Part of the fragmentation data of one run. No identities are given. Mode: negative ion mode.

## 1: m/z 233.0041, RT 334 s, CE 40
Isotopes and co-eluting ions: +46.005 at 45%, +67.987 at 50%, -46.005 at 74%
peakList = [
    (116.9946, 30),
    (144.9897, 11),
    (164.9983, 17),
    (166.9919, 19),
    (172.9871, 10),
    (185.0046, 7),
    (192.9938, 16),
    (204.9893, 16),
    (212.9975, 48),
    (233.0076, 100)
]

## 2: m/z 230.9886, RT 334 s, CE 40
peakList = [
    (116.9946, 38),
    (144.9895, 13),
    (147.0053, 13),
    (154.9917, 12),
    (163.0018, 10),
    (182.9873, 42),
    (190.9959, 23),
    (210.9844, 48),
    (211.0030, 26),
    (230.9910, 100)
]

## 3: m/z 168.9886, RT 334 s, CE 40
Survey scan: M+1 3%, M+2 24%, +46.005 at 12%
peakList = [
    (68.9945, 2),
    (92.9946, 6),
    (104.9955, 1),
    (119.0116, 1),
    (120.9894, 3),
    (128.9947, 18),
    (140.9953, 3),
    (148.9865, 4),
    (149.0028, 9),
    (168.9889, 100)
]

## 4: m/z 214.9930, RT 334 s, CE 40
peakList = [
    (116.9946, 25),
    (126.9990, 6),
    (128.9948, 31),
    (147.0051, 6),
    (154.9942, 7),
    (166.9921, 54),
    (175.0007, 10),
    (194.9892, 71),
    (195.0086, 21),
    (214.9959, 100)
]

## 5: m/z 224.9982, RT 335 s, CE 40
peakList = [
    (59.0126, 18),
    (92.9946, 19),
    (128.9949, 16),
    (140.9957, 14),
    (156.9897, 19),
    (176.9963, 19),
    (184.9870, 12),
    (185.0055, 10),
    (204.9934, 36),
    (208.9758, 100)
]

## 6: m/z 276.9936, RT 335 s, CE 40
peakList = [
    (140.9952, 35),
    (188.9967, 52),
    (192.9895, 87),
    (209.0040, 30),
    (212.9965, 67),
    (216.9917, 52),
    (228.9893, 32),
    (237.0004, 32),
    (256.9882, 41),
    (276.9963, 100)
]

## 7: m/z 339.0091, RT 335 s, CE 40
peakList = [
    (128.9952, 42),
    (166.9943, 38),
    (187.0015, 26),
    (194.9878, 46),
    (202.9966, 26),
    (204.9921, 25),
    (214.9931, 53),
    (215.0984, 100),
    (235.0039, 31),
    (271.1597, 27)
]

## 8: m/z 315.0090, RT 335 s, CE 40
peakList = [
    (116.9944, 26),
    (171.0051, 35),
    (191.0145, 40),
    (206.9866, 24),
    (211.0182, 24),
    (213.8892, 70),
    (230.9910, 22),
    (234.9809, 20),
    (295.0054, 21),
    (315.0081, 100)
]

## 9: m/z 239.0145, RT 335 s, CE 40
peakList = [
    (96.9589, 51),
    (135.0053, 39),
    (154.9918, 52),
    (170.9890, 40),
    (190.9944, 76),
    (198.9838, 40),
    (199.0030, 51),
    (218.9897, 100),
    (219.0099, 61),
    (239.0173, 96)
]

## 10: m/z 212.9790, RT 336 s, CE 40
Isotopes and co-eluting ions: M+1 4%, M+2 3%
peakList = [
    (116.9946, 6),
    (128.9948, 3),
    (142.9927, 4),
    (144.9898, 11),
    (164.9958, 11),
    (168.9886, 100),
    (172.9849, 9),
    (173.0021, 6),
    (192.9906, 24),
    (193.0096, 6)
]

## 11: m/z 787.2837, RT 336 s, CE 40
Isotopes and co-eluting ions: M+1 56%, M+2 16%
peakList = [
    (149.0252, 32),
    (164.0489, 23),
    (175.0052, 30),
    (190.0270, 74),
    (205.0501, 65),
    (216.1018, 100),
    (223.0636, 24),
    (265.0747, 14),
    (300.9683, 16),
    (301.0049, 23)
]

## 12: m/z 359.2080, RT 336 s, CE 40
peakList = [
    (59.0131, 10),
    (160.0545, 11),
    (171.0075, 8),
    (175.0995, 10),
    (187.0016, 7),
    (215.1466, 9),
    (215.1842, 8),
    (254.9914, 8),
    (315.0919, 7),
    (359.2065, 100)
]

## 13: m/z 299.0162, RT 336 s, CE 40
peakList = [
    (116.9947, 88),
    (166.9940, 91),
    (170.9870, 65),
    (175.0010, 87),
    (190.9925, 72),
    (194.9891, 100),
    (195.0091, 92),
    (214.9958, 96),
    (238.9959, 63),
    (278.9928, 64)
]

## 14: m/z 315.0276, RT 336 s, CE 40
peakList = [
    (116.9946, 50),
    (171.0053, 100),
    (191.0141, 92),
    (206.9892, 68),
    (211.0192, 58),
    (216.1888, 56),
    (230.9862, 49),
    (234.9849, 51),
    (254.9914, 42),
    (295.0054, 72)
]

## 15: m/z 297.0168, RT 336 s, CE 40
peakList = [
    (116.9945, 48),
    (128.9951, 47),
    (188.9968, 95),
    (192.9914, 47),
    (212.9965, 65),
    (216.9914, 91),
    (228.9895, 84),
    (236.9984, 61),
    (256.9877, 100),
    (277.0199, 67)
]

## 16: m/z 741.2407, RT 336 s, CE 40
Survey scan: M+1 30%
peakList = [
    (175.0777, 21),
    (176.0121, 19),
    (191.0362, 23),
    (205.0522, 22),
    (215.1335, 65),
    (215.1597, 100),
    (300.9821, 52),
    (329.1464, 18),
    (367.1072, 22),
    (525.1378, 20)
]

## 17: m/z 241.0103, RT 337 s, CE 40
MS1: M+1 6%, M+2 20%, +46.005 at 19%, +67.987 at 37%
peakList = [
    (116.9948, 35),
    (137.0011, 77),
    (154.9918, 92),
    (157.0075, 85),
    (177.0162, 30),
    (180.9929, 32),
    (200.9974, 53),
    (220.9865, 100),
    (221.0063, 61),
    (241.0132, 90)
]

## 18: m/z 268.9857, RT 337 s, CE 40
peakList = [
    (96.9590, 17),
    (116.9947, 22),
    (154.9919, 13),
    (164.9961, 14),
    (182.9869, 10),
    (185.0028, 12),
    (220.9833, 7),
    (228.9899, 7),
    (248.9820, 11),
    (268.9839, 100)
]

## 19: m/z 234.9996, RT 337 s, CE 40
peakList = [
    (68.9945, 20),
    (116.9947, 25),
    (128.9948, 44),
    (166.9924, 82),
    (170.9872, 39),
    (194.9897, 87),
    (195.0081, 19),
    (206.9904, 21),
    (214.9936, 100),
    (235.0035, 77)
]

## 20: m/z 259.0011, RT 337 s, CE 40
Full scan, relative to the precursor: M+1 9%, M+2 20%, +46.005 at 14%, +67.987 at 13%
peakList = [
    (142.9918, 10),
    (154.9918, 100),
    (174.9983, 88),
    (190.9948, 22),
    (192.9890, 35),
    (195.0051, 25),
    (199.0032, 13),
    (218.9904, 27),
    (238.9939, 35),
    (259.0015, 47)
]

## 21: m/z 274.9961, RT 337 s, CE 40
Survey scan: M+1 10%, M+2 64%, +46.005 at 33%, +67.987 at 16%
peakList = [
    (92.9946, 37),
    (120.9897, 100),
    (140.9958, 83),
    (161.0023, 77),
    (170.9890, 27),
    (178.9921, 22),
    (206.9896, 27),
    (231.0062, 39),
    (254.9915, 31),
    (274.9998, 88)
]

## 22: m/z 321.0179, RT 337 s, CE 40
peakList = [
    (134.0360, 7),
    (147.0805, 18),
    (149.0961, 7),
    (160.0156, 8),
    (165.0912, 22),
    (175.0392, 10),
    (191.1071, 23),
    (209.1178, 25),
    (253.1080, 100),
    (321.0154, 8)
]

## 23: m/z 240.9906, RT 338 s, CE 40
peakList = [
    (116.9946, 24),
    (137.0011, 52),
    (154.9919, 83),
    (157.0075, 59),
    (180.9927, 30),
    (192.9922, 25),
    (200.9973, 45),
    (220.9866, 100),
    (221.0062, 49),
    (240.9935, 61)
]

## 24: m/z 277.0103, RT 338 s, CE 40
peakList = [
    (140.9952, 15),
    (161.0040, 12),
    (188.9967, 28),
    (192.9892, 100),
    (212.9961, 35),
    (216.9913, 26),
    (228.9931, 19),
    (236.9986, 20),
    (256.9882, 29),
    (257.0137, 14)
]

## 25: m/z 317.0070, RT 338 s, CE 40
peakList = [
    (112.9846, 100),
    (116.9946, 13),
    (164.9982, 15),
    (169.0097, 13),
    (192.9933, 12),
    (212.9972, 19),
    (233.0052, 11),
    (256.9883, 10),
    (296.9986, 11),
    (317.0115, 19)
]

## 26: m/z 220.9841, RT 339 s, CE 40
peakList = [
    (104.9946, 16),
    (116.9947, 7),
    (152.9953, 8),
    (154.9917, 76),
    (162.0314, 24),
    (170.9867, 10),
    (180.9926, 14),
    (192.9893, 12),
    (200.9976, 15),
    (220.9863, 100)
]

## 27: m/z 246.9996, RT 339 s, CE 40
peakList = [
    (130.9918, 32),
    (140.9949, 29),
    (178.9921, 83),
    (187.0008, 19),
    (199.0014, 31),
    (206.9897, 64),
    (207.0090, 23),
    (226.9942, 69),
    (227.0161, 19),
    (247.0030, 100)
]

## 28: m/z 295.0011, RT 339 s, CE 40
peakList = [
    (101.0233, 14),
    (140.9951, 17),
    (178.9919, 28),
    (206.9874, 40),
    (226.9946, 21),
    (227.1287, 14),
    (234.9808, 32),
    (254.9861, 24),
    (274.9916, 19),
    (295.0027, 100)
]

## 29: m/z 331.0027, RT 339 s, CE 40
peakList = [
    (143.0106, 50),
    (163.0167, 53),
    (178.9946, 75),
    (187.0013, 65),
    (195.0634, 100),
    (206.9889, 46),
    (207.0095, 62),
    (216.9554, 80),
    (227.0138, 52),
    (290.9942, 58)
]

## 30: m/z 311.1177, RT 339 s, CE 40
peakList = [
    (96.9590, 90),
    (146.9601, 31),
    (174.9554, 63),
    (178.9939, 14),
    (194.9893, 13),
    (201.1491, 31),
    (231.1599, 25),
    (281.0468, 14),
    (290.9934, 15),
    (311.1207, 100)
]

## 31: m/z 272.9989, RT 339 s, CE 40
peakList = [
    (128.9948, 32),
    (149.0011, 41),
    (166.9915, 24),
    (169.0075, 100),
    (189.0139, 39),
    (204.9923, 25),
    (232.9871, 40),
    (233.0074, 24),
    (252.9938, 25),
    (253.0177, 24)
]

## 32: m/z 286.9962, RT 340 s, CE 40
peakList = [
    (116.9947, 82),
    (133.0285, 30),
    (154.9920, 43),
    (182.9871, 100),
    (200.0088, 74),
    (202.9935, 67),
    (215.0324, 50),
    (218.9895, 27),
    (266.9918, 35),
    (286.9935, 39)
]

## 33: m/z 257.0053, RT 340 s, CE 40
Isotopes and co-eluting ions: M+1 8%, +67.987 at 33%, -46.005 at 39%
peakList = [
    (102.9990, 66),
    (123.0054, 22),
    (143.0112, 21),
    (152.9960, 42),
    (173.0028, 32),
    (188.9986, 31),
    (193.0092, 20),
    (216.9906, 36),
    (236.9971, 33),
    (257.0082, 100)
]

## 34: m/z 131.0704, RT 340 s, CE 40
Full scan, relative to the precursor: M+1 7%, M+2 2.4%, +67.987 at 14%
peakList = [
    (71.8770, 86),
    (73.9216, 95),
    (117.1035, 100)
]

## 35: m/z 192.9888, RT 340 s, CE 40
peakList = [
    (132.9898, 5),
    (134.0364, 69),
    (144.9898, 6),
    (149.0600, 10),
    (149.0963, 10),
    (152.9959, 6),
    (172.9848, 7),
    (173.0025, 7),
    (178.0265, 22),
    (192.9893, 100)
]

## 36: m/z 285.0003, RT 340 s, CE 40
peakList = [
    (128.9954, 44),
    (146.9866, 49),
    (154.9917, 81),
    (178.9923, 71),
    (181.0098, 47),
    (216.9894, 100),
    (220.9863, 73),
    (244.9873, 100),
    (264.9948, 100),
    (268.9429, 50)
]

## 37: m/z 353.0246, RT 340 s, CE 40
peakList = [
    (188.9986, 27),
    (209.0053, 26),
    (251.0717, 59),
    (263.0760, 25),
    (279.0665, 79),
    (295.0653, 29),
    (300.9830, 37),
    (322.0900, 26),
    (323.0568, 86),
    (338.0803, 100)
]

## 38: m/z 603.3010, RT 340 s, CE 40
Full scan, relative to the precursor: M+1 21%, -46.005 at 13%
peakList = [
    (57.0337, 37),
    (59.0130, 54),
    (64.8824, 35),
    (279.0244, 37),
    (300.9594, 38),
    (301.0109, 57),
    (418.7784, 32),
    (535.3221, 100)
]

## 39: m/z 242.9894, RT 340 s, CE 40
peakList = [
    (128.9958, 94),
    (130.9917, 19),
    (146.9603, 57),
    (152.9961, 20),
    (166.9923, 23),
    (174.9555, 75),
    (194.9873, 37),
    (202.9963, 22),
    (222.9850, 38),
    (242.9918, 100)
]

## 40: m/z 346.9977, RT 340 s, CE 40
peakList = [
    (128.9965, 56),
    (166.9943, 76),
    (178.9925, 84),
    (183.0072, 57),
    (194.9899, 100),
    (203.0140, 69),
    (214.9952, 66),
    (222.9831, 56),
    (242.9866, 99),
    (262.9981, 59)
]

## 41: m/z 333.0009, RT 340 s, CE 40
peakList = [
    (134.0364, 52),
    (161.0013, 38),
    (188.9965, 76),
    (193.0499, 50),
    (200.0087, 33),
    (209.0028, 74),
    (229.0102, 58),
    (249.0189, 35),
    (287.0541, 64),
    (333.0043, 100)
]

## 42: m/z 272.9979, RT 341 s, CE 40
peakList = [
    (128.9946, 34),
    (149.0012, 39),
    (169.0074, 100),
    (189.0161, 35),
    (204.9900, 31),
    (205.0479, 98),
    (232.9866, 47),
    (233.0068, 29),
    (252.9929, 32),
    (272.9999, 27)
]

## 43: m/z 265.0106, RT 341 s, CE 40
peakList = [
    (89.0233, 40),
    (134.0363, 90),
    (160.0157, 45),
    (175.0394, 89),
    (178.9919, 45),
    (193.0501, 100),
    (204.9914, 35),
    (216.9892, 78),
    (224.9977, 47),
    (244.9873, 68)
]

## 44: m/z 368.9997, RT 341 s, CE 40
peakList = [
    (128.9970, 27),
    (178.9915, 68),
    (216.9897, 84),
    (244.9838, 100),
    (264.9898, 88),
    (285.0008, 35),
    (295.0614, 63),
    (310.0882, 34),
    (325.1084, 72),
    (369.0041, 84)
]

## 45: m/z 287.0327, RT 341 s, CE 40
peakList = [
    (116.9947, 63),
    (133.0286, 40),
    (154.9937, 33),
    (182.9870, 89),
    (200.0087, 100),
    (202.9934, 58),
    (215.0322, 73),
    (218.9866, 24),
    (223.0006, 25),
    (266.9920, 28)
]

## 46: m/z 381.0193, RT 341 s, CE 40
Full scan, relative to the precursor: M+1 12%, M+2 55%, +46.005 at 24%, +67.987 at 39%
peakList = [
    (140.9963, 49),
    (152.9965, 47),
    (173.0014, 79),
    (188.9986, 52),
    (193.0079, 100),
    (213.0154, 61),
    (216.9933, 72),
    (228.9926, 49),
    (236.9976, 62),
    (257.0079, 56)
]

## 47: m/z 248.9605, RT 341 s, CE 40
peakList = [
    (112.9846, 100),
    (116.9948, 15),
    (140.9950, 9),
    (180.9926, 10),
    (182.9870, 13),
    (188.9964, 13),
    (200.9971, 10),
    (209.0052, 11),
    (228.9933, 22),
    (229.0125, 9)
]

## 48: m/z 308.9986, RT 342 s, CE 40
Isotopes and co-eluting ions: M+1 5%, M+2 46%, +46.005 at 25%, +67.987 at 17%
peakList = [
    (59.0131, 8),
    (176.9986, 8),
    (200.9964, 16),
    (204.9892, 100),
    (221.0064, 8),
    (224.9960, 42),
    (240.9932, 19),
    (248.9999, 13),
    (268.9893, 20),
    (288.9961, 22)
]

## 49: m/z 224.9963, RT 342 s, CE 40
peakList = [
    (74.9896, 8),
    (92.9946, 8),
    (128.9949, 9),
    (150.9879, 6),
    (156.9901, 10),
    (176.9963, 15),
    (184.9870, 8),
    (204.9895, 75),
    (207.1020, 6),
    (208.9758, 100)
]

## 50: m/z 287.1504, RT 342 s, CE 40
peakList = [
    (59.0126, 46),
    (116.9947, 37),
    (154.9919, 19),
    (182.9870, 47),
    (200.0088, 51),
    (202.9933, 33),
    (215.0324, 37),
    (227.1287, 30),
    (266.9914, 20),
    (287.1502, 100)
]

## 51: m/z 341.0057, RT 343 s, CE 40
peakList = [
    (59.0126, 10),
    (205.0477, 10),
    (239.0712, 19),
    (249.0559, 11),
    (267.0665, 100),
    (282.0900, 31),
    (297.1135, 28),
    (311.0559, 14),
    (326.0798, 31),
    (341.0051, 12)
]

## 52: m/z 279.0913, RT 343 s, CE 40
peakList = [
    (96.9590, 96),
    (182.9889, 9),
    (190.9948, 24),
    (192.9893, 11),
    (199.1339, 17),
    (211.0014, 13),
    (218.9898, 22),
    (238.9944, 27),
    (259.0044, 19),
    (279.0910, 100)
]

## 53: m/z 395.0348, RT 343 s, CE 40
peakList = [
    (102.9476, 71),
    (146.9378, 100),
    (151.0078, 62),
    (167.0128, 41),
    (178.9945, 46),
    (183.0082, 39),
    (187.0193, 50),
    (190.9282, 88),
    (211.0029, 47),
    (226.9962, 41)
]

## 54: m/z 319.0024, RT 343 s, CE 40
peakList = [
    (116.9946, 24),
    (128.9948, 32),
    (166.9920, 56),
    (186.9987, 20),
    (194.9872, 75),
    (214.9933, 100),
    (235.0002, 47),
    (255.0086, 20),
    (298.9963, 19),
    (319.0001, 31)
]

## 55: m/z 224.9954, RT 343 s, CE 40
peakList = [
    (74.9896, 7),
    (92.9953, 6),
    (128.9947, 5),
    (150.9879, 6),
    (154.9919, 4),
    (156.9899, 8),
    (176.9964, 9),
    (184.9869, 4),
    (204.9894, 62),
    (208.9759, 100)
]

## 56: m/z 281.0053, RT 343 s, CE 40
peakList = [
    (79.9563, 87),
    (96.9590, 59),
    (128.9951, 58),
    (176.9989, 57),
    (194.9873, 49),
    (197.0055, 62),
    (232.9873, 51),
    (240.9942, 100),
    (260.9503, 83),
    (261.0026, 84)
]

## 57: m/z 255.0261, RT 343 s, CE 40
peakList = [
    (128.9950, 30),
    (140.9951, 27),
    (151.0168, 31),
    (166.9940, 48),
    (170.9885, 36),
    (194.9891, 69),
    (206.9893, 31),
    (214.9934, 100),
    (215.2072, 30),
    (235.0026, 41)
]

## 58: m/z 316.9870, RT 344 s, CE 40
peakList = [
    (112.9846, 100),
    (116.9947, 7),
    (164.9960, 8),
    (180.9744, 11),
    (192.9931, 8),
    (212.9958, 9),
    (228.9889, 8),
    (256.9876, 8),
    (276.9951, 7),
    (296.9983, 9)
]

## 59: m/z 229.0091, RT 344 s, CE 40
peakList = [
    (92.9947, 23),
    (140.9949, 36),
    (152.9956, 15),
    (161.0030, 36),
    (180.9920, 22),
    (181.0099, 24),
    (188.9967, 62),
    (208.9858, 19),
    (209.0051, 57),
    (229.0121, 100)
]

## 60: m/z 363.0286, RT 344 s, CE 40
peakList = [
    (155.0128, 72),
    (171.0081, 72),
    (175.0196, 69),
    (178.9959, 72),
    (190.9948, 100),
    (199.0035, 81),
    (218.9897, 92),
    (219.0104, 70),
    (238.9969, 99),
    (302.9960, 88)
]

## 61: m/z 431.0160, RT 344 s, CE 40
peakList = [
    (59.0132, 33),
    (190.9949, 25),
    (202.9957, 34),
    (215.1056, 100),
    (222.9993, 52),
    (243.0090, 36),
    (263.0157, 34),
    (266.9919, 25),
    (286.9995, 27),
    (431.0125, 64)
]

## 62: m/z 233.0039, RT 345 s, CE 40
peakList = [
    (116.9946, 82),
    (144.9898, 17),
    (164.9976, 35),
    (166.9918, 63),
    (185.0037, 21),
    (192.9929, 35),
    (204.9892, 60),
    (212.9995, 54),
    (213.0174, 17),
    (233.0067, 100)
]

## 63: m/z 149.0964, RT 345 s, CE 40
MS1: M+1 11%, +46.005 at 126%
peakList = [
    (55.8950, 67),
    (62.3665, 100),
    (65.7223, 80),
    (83.7028, 71),
    (115.4673, 86),
    (121.5697, 84)
]

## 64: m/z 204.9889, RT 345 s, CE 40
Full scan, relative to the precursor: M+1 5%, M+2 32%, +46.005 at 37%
peakList = [
    (68.9946, 7),
    (116.9947, 12),
    (137.0013, 5),
    (144.9897, 5),
    (154.9917, 7),
    (156.9919, 5),
    (164.9963, 18),
    (184.9865, 4),
    (185.0049, 12),
    (204.9894, 100)
]

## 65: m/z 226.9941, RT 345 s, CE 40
peakList = [
    (140.9948, 52),
    (142.9916, 75),
    (162.9982, 39),
    (166.9926, 51),
    (178.9922, 100),
    (186.9995, 70),
    (206.9897, 96),
    (207.0086, 50),
    (210.9733, 51),
    (226.9963, 75)
]

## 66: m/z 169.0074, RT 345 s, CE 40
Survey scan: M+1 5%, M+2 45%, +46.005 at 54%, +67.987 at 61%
peakList = [
    (68.9944, 9),
    (92.9945, 19),
    (99.0037, 7),
    (119.0102, 8),
    (120.9895, 22),
    (128.9947, 100),
    (140.9949, 12),
    (148.9865, 20),
    (149.0027, 48),
    (169.0096, 99)
]

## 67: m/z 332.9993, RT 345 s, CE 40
peakList = [
    (140.9950, 45),
    (161.0012, 46),
    (178.9945, 33),
    (188.9967, 83),
    (209.0029, 100),
    (216.9897, 37),
    (229.0103, 72),
    (249.0183, 38),
    (265.1096, 33),
    (312.9978, 41)
]

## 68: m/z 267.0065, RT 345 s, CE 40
peakList = [
    (96.9590, 49),
    (136.9847, 39),
    (140.9948, 41),
    (151.0002, 28),
    (178.9921, 100),
    (199.0018, 43),
    (206.9873, 86),
    (218.9899, 32),
    (226.9934, 79),
    (247.0025, 72)
]

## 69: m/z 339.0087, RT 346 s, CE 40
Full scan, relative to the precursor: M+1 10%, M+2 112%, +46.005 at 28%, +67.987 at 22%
peakList = [
    (96.9590, 52),
    (128.9955, 30),
    (166.9943, 40),
    (186.9985, 33),
    (194.9893, 46),
    (202.9948, 31),
    (214.9932, 57),
    (235.0010, 33),
    (299.0005, 31),
    (339.0096, 100)
]

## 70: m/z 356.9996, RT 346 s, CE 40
peakList = [
    (128.9973, 28),
    (134.0380, 30),
    (135.0441, 100),
    (179.0341, 33),
    (204.9902, 37),
    (232.9872, 48),
    (240.9891, 32),
    (268.9886, 28),
    (316.9940, 26),
    (337.0070, 39)
]

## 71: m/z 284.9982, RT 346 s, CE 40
peakList = [
    (128.9954, 26),
    (140.9947, 24),
    (154.9917, 35),
    (161.0034, 24),
    (178.9921, 71),
    (181.0105, 31),
    (216.9895, 100),
    (224.9978, 38),
    (244.9880, 91),
    (264.9954, 76)
]

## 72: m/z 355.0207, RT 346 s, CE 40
peakList = [
    (129.0371, 37),
    (140.9964, 29),
    (190.9922, 95),
    (204.9887, 35),
    (210.9987, 100),
    (218.9896, 29),
    (231.0060, 85),
    (251.0164, 34),
    (295.0047, 28),
    (355.0180, 93)
]

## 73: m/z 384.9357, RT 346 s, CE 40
peakList = [
    (112.9845, 100),
    (180.9728, 18),
    (200.9986, 8),
    (214.8391, 12),
    (216.9890, 11),
    (248.9589, 16),
    (267.0714, 15),
    (301.0027, 7),
    (341.1042, 13),
    (365.0007, 8)
]

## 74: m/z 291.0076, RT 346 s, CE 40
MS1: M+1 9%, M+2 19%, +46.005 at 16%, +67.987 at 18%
peakList = [
    (116.9947, 23),
    (166.9920, 61),
    (186.9984, 100),
    (202.9927, 21),
    (207.0050, 54),
    (227.0125, 20),
    (230.9871, 19),
    (250.9942, 27),
    (271.0052, 24),
    (291.0114, 42)
]

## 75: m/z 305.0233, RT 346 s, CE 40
peakList = [
    (149.0964, 100),
    (154.9918, 7),
    (161.0013, 6),
    (181.0077, 7),
    (201.0145, 4),
    (216.9893, 5),
    (220.9836, 6),
    (237.1132, 30),
    (244.9809, 4),
    (264.9861, 4)
]

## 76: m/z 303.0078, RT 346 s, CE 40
peakList = [
    (170.9889, 65),
    (178.9943, 100),
    (199.0012, 81),
    (214.9954, 67),
    (216.9895, 79),
    (242.9912, 64),
    (262.9939, 78),
    (282.9854, 76),
    (283.0118, 48),
    (284.9800, 62)
]

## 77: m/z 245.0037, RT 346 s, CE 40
peakList = [
    (128.9948, 9),
    (156.9898, 10),
    (176.9963, 13),
    (178.9920, 16),
    (180.9887, 100),
    (204.9896, 48),
    (205.0088, 7),
    (216.9888, 17),
    (224.9962, 29),
    (245.0070, 31)
]

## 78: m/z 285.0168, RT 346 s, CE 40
peakList = [
    (128.9952, 29),
    (140.9946, 24),
    (154.9922, 28),
    (161.0032, 26),
    (178.9920, 78),
    (181.0103, 29),
    (216.9894, 99),
    (224.9978, 35),
    (244.9876, 100),
    (264.9950, 93)
]

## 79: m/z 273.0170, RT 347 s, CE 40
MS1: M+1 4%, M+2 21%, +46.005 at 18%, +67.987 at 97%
peakList = [
    (116.9947, 37),
    (149.0010, 42),
    (166.9918, 51),
    (169.0075, 100),
    (185.0040, 35),
    (204.9921, 51),
    (212.9973, 44),
    (232.9870, 98),
    (233.0068, 43),
    (252.9940, 77)
]

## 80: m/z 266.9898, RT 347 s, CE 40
peakList = [
    (128.9953, 23),
    (136.9845, 28),
    (140.9947, 34),
    (178.9923, 86),
    (199.0013, 36),
    (206.9872, 78),
    (218.9863, 27),
    (226.9937, 85),
    (247.0019, 65),
    (266.9911, 100)
]

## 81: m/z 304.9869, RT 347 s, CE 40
peakList = [
    (149.0963, 100),
    (154.9917, 4),
    (161.0011, 3),
    (181.0077, 3),
    (201.0146, 2),
    (216.9893, 3),
    (220.9836, 3),
    (237.1131, 32),
    (264.9918, 2),
    (304.9882, 2)
]

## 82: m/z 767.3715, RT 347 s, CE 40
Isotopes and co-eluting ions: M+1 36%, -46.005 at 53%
peakList = [
    (57.0333, 37),
    (80.0556, 29),
    (81.0368, 31),
    (300.9966, 100),
    (341.9773, 36)
]

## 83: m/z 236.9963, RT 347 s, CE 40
peakList = [
    (123.0803, 3),
    (133.0649, 3),
    (142.9916, 1),
    (149.0740, 1),
    (149.0963, 100),
    (170.9869, 1),
    (193.0863, 2),
    (197.0028, 1),
    (216.9891, 7),
    (236.9966, 5)
]

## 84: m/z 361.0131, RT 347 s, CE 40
peakList = [
    (188.9961, 83),
    (193.0105, 63),
    (209.0058, 67),
    (215.1249, 63),
    (216.9896, 88),
    (237.0010, 73),
    (252.9887, 100),
    (257.0078, 59),
    (300.9991, 63),
    (340.9941, 71)
]

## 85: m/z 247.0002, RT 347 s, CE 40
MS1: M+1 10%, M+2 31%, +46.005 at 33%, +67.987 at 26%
peakList = [
    (128.9949, 10),
    (130.9917, 13),
    (140.9948, 25),
    (176.9976, 15),
    (178.9922, 66),
    (198.9989, 28),
    (206.9881, 51),
    (213.7767, 14),
    (226.9935, 60),
    (247.0013, 100)
]

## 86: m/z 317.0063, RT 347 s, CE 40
peakList = [
    (112.9846, 100),
    (116.9947, 8),
    (164.9962, 9),
    (180.9745, 11),
    (192.9913, 6),
    (212.9997, 6),
    (228.9932, 9),
    (256.9883, 10),
    (276.9955, 10),
    (296.9989, 10)
]

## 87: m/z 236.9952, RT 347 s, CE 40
peakList = [
    (123.0805, 2),
    (133.0649, 3),
    (142.9916, 1),
    (149.0964, 100),
    (149.1251, 1),
    (193.0866, 2),
    (215.0054, 1),
    (216.9894, 6)
]

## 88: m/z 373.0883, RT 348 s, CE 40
peakList = [
    (149.0964, 100),
    (217.8026, 7),
    (228.9892, 16),
    (237.1132, 23),
    (248.9958, 10),
    (269.0061, 7),
    (305.1007, 44),
    (312.9961, 4),
    (329.1396, 9),
    (353.0058, 6)
]

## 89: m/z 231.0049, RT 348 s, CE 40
peakList = [
    (116.9947, 74),
    (140.9948, 25),
    (142.9918, 19),
    (162.9985, 24),
    (170.9892, 21),
    (182.9871, 94),
    (190.9924, 100),
    (202.9935, 21),
    (210.9837, 43),
    (211.0019, 72)
]

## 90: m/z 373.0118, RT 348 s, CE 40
peakList = [
    (149.0964, 100),
    (228.9896, 15),
    (237.1134, 23),
    (248.9966, 13),
    (269.0068, 6),
    (305.1010, 46),
    (329.1404, 9),
    (332.9989, 5),
    (353.0017, 5),
    (373.0113, 21)
]

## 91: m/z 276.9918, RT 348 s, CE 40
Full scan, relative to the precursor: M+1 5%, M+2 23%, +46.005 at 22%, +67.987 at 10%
peakList = [
    (188.9965, 9),
    (192.9888, 100),
    (209.0792, 46),
    (212.9954, 14),
    (216.9930, 19),
    (217.0141, 8),
    (228.9887, 10),
    (236.9982, 12),
    (256.9878, 14),
    (276.9940, 18)
]

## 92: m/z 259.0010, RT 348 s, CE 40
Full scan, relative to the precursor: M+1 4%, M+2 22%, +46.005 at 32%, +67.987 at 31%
peakList = [
    (154.9917, 87),
    (174.9981, 92),
    (178.9924, 25),
    (190.9946, 64),
    (192.9891, 44),
    (195.0046, 42),
    (199.0025, 31),
    (218.9897, 55),
    (238.9931, 87),
    (259.0012, 100)
]

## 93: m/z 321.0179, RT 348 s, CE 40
peakList = [
    (102.9990, 24),
    (128.9953, 36),
    (169.0097, 24),
    (176.9966, 32),
    (197.0032, 35),
    (216.9914, 40),
    (252.9931, 34),
    (280.9885, 26),
    (300.9961, 35),
    (321.0199, 100)
]

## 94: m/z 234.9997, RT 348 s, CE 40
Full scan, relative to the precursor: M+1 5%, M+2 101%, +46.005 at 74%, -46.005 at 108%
peakList = [
    (116.9947, 23),
    (128.9949, 33),
    (166.9921, 60),
    (187.0012, 15),
    (194.9894, 85),
    (195.0081, 20),
    (206.9879, 21),
    (214.9597, 14),
    (214.9936, 100),
    (235.0031, 91)
]

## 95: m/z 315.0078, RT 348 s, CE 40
peakList = [
    (171.0076, 22),
    (178.9924, 20),
    (191.0141, 23),
    (206.9895, 29),
    (211.0209, 21),
    (234.9804, 26),
    (254.9919, 34),
    (266.9858, 28),
    (274.9937, 28),
    (315.0117, 100)
]

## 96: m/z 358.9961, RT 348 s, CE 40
peakList = [
    (130.0863, 100),
    (171.1023, 80),
    (187.0010, 85),
    (202.9928, 78),
    (215.1771, 76),
    (250.9927, 71),
    (254.9912, 96),
    (274.9988, 63),
    (318.9904, 80),
    (338.9959, 86)
]

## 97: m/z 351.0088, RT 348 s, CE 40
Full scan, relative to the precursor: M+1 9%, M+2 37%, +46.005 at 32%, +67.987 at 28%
peakList = [
    (140.9947, 31),
    (178.9919, 91),
    (198.9987, 36),
    (206.9870, 78),
    (216.9890, 20),
    (226.9933, 100),
    (246.9998, 96),
    (267.0076, 43),
    (290.9939, 21),
    (331.0007, 22)
]

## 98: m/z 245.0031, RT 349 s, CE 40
peakList = [
    (128.9949, 17),
    (156.9899, 18),
    (176.9964, 21),
    (178.9921, 32),
    (180.9888, 75),
    (204.9895, 100),
    (205.0095, 17),
    (216.9892, 32),
    (224.9961, 52),
    (245.0069, 69)
]

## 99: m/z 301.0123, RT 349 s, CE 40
peakList = [
    (128.9950, 46),
    (176.9964, 58),
    (194.9875, 49),
    (197.0027, 100),
    (232.9870, 50),
    (240.9942, 48),
    (260.9828, 43),
    (280.9903, 69),
    (282.9954, 82),
    (286.0479, 52)
]

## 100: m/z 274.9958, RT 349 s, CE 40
peakList = [
    (120.9895, 30),
    (140.9952, 39),
    (146.9865, 41),
    (178.9921, 39),
    (206.9897, 46),
    (214.9961, 31),
    (226.9925, 27),
    (234.9848, 32),
    (254.9911, 61),
    (274.9989, 100)
]

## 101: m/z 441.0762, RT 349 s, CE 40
peakList = [
    (141.0920, 5),
    (149.0963, 100),
    (209.0794, 35),
    (214.2476, 8),
    (228.9915, 5),
    (233.0060, 5),
    (237.1134, 18),
    (253.0147, 5),
    (300.9969, 5),
    (305.1006, 50)
]

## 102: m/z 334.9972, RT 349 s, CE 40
peakList = [
    (116.9948, 35),
    (182.9877, 45),
    (190.9947, 50),
    (211.0011, 37),
    (231.0095, 39),
    (266.9912, 35),
    (274.9947, 29),
    (294.9872, 35),
    (314.9955, 38),
    (335.0018, 100)
]

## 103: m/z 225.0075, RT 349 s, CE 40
peakList = [
    (68.9946, 8),
    (111.0052, 17),
    (128.9950, 8),
    (130.9916, 13),
    (156.9900, 11),
    (164.9963, 8),
    (176.9965, 15),
    (185.0046, 9),
    (204.9895, 100),
    (208.9760, 48)
]

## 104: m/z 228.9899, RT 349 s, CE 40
peakList = [
    (92.9945, 49),
    (140.9946, 17),
    (142.9915, 38),
    (161.0006, 20),
    (180.9913, 19),
    (181.0099, 13),
    (188.9964, 33),
    (208.9855, 14),
    (209.0053, 36),
    (228.9925, 100)
]

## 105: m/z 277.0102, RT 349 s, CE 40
peakList = [
    (141.0911, 12),
    (181.0840, 8),
    (188.9965, 5),
    (192.9889, 39),
    (209.0791, 100),
    (212.9953, 6),
    (216.9896, 9),
    (228.9884, 5),
    (236.9976, 7),
    (256.9876, 6)
]

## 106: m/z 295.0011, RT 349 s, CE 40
peakList = [
    (140.9948, 29),
    (149.0962, 100),
    (178.9923, 42),
    (206.9896, 47),
    (226.9930, 28),
    (234.9849, 32),
    (237.1125, 22),
    (254.9915, 38),
    (274.9989, 40),
    (295.0034, 78)
]

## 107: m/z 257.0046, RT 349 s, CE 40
peakList = [
    (92.9946, 19),
    (140.9949, 23),
    (142.9917, 23),
    (170.9868, 29),
    (188.9967, 24),
    (192.9915, 45),
    (209.0057, 19),
    (216.9896, 100),
    (236.9986, 56),
    (257.0082, 69)
]

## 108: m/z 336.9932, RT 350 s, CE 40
peakList = [
    (116.9946, 33),
    (166.9920, 46),
    (173.0014, 59),
    (193.0079, 63),
    (204.9913, 53),
    (213.0147, 67),
    (232.9836, 100),
    (252.9892, 50),
    (268.9881, 29),
    (316.9923, 28)
]

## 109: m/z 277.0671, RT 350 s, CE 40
peakList = [
    (141.0912, 10),
    (181.0841, 7),
    (192.9890, 30),
    (209.0792, 100),
    (212.9958, 4),
    (216.9901, 9),
    (228.9888, 5),
    (236.9976, 5),
    (256.9875, 6),
    (277.0698, 6)
]

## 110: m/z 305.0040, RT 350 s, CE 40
peakList = [
    (149.0962, 100),
    (154.9918, 4),
    (161.0012, 3),
    (178.9921, 2),
    (181.0074, 3),
    (216.9891, 4),
    (220.9837, 4),
    (237.1130, 31),
    (244.9807, 3),
    (264.9869, 4)
]

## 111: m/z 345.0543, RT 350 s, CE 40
peakList = [
    (181.0838, 7),
    (193.0501, 7),
    (200.9970, 6),
    (209.0790, 100),
    (221.0031, 6),
    (256.9809, 8),
    (276.9905, 5),
    (277.0667, 40),
    (304.9883, 7),
    (324.9892, 7)
]

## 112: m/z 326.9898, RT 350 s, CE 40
peakList = [
    (102.9475, 50),
    (146.9379, 74),
    (190.9278, 56),
    (190.9925, 69),
    (218.9895, 76),
    (238.9933, 74),
    (242.9856, 100),
    (266.9918, 71),
    (286.9932, 80),
    (306.9881, 79)
]

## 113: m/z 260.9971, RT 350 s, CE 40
peakList = [
    (146.9866, 100),
    (154.9918, 62),
    (192.9921, 21),
    (200.9971, 33),
    (216.9901, 26),
    (220.9863, 49),
    (221.0059, 40),
    (240.9930, 55),
    (241.0134, 24),
    (261.0003, 35)
]

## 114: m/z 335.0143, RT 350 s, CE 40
peakList = [
    (116.9946, 68),
    (182.9888, 59),
    (190.9943, 100),
    (211.0011, 74),
    (228.9892, 51),
    (231.0084, 75),
    (266.9854, 62),
    (274.9943, 48),
    (294.9859, 50),
    (314.9949, 58)
]

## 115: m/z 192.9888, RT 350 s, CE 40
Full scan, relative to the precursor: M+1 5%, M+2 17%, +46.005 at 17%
peakList = [
    (116.9948, 3),
    (132.9898, 5),
    (134.0364, 9),
    (144.9898, 4),
    (149.0963, 6),
    (152.9955, 10),
    (172.9866, 4),
    (173.0039, 12),
    (178.0266, 5),
    (192.9892, 100)
]

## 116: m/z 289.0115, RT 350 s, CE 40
peakList = [
    (135.0053, 51),
    (155.0117, 53),
    (164.9960, 39),
    (200.9968, 47),
    (204.9913, 39),
    (228.9892, 100),
    (240.9885, 73),
    (248.9988, 79),
    (268.9875, 52),
    (269.0131, 47)
]

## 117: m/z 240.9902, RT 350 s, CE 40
peakList = [
    (152.9950, 18),
    (154.9918, 100),
    (173.0036, 25),
    (180.9926, 21),
    (192.9920, 24),
    (198.0672, 16),
    (200.9971, 40),
    (220.9866, 91),
    (221.0060, 46),
    (240.9932, 94)
]

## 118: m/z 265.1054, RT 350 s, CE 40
peakList = [
    (96.9590, 62),
    (176.9960, 26),
    (178.9920, 57),
    (204.9931, 28),
    (205.0843, 97),
    (216.9891, 100),
    (224.9973, 35),
    (244.9869, 85),
    (245.0070, 23),
    (247.0951, 33)
]

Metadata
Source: Triticum aestivum
Instrument: Thermo Q Exactive HF-X Orbitrap
Preparation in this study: Grains (100 mg) ground in liquid nitrogen, extracted with 80% methanol, diluted to 53% methanol. Hypersil Gold C18 column, 12-min gradient, Q Exactive HF-X, positive and negative polarity.
Method: negative polarity, C18
Extract: 80% methanol
Material: grain
Strain: Zhengmai 7698
Sample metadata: sample source: wheat grains
Study: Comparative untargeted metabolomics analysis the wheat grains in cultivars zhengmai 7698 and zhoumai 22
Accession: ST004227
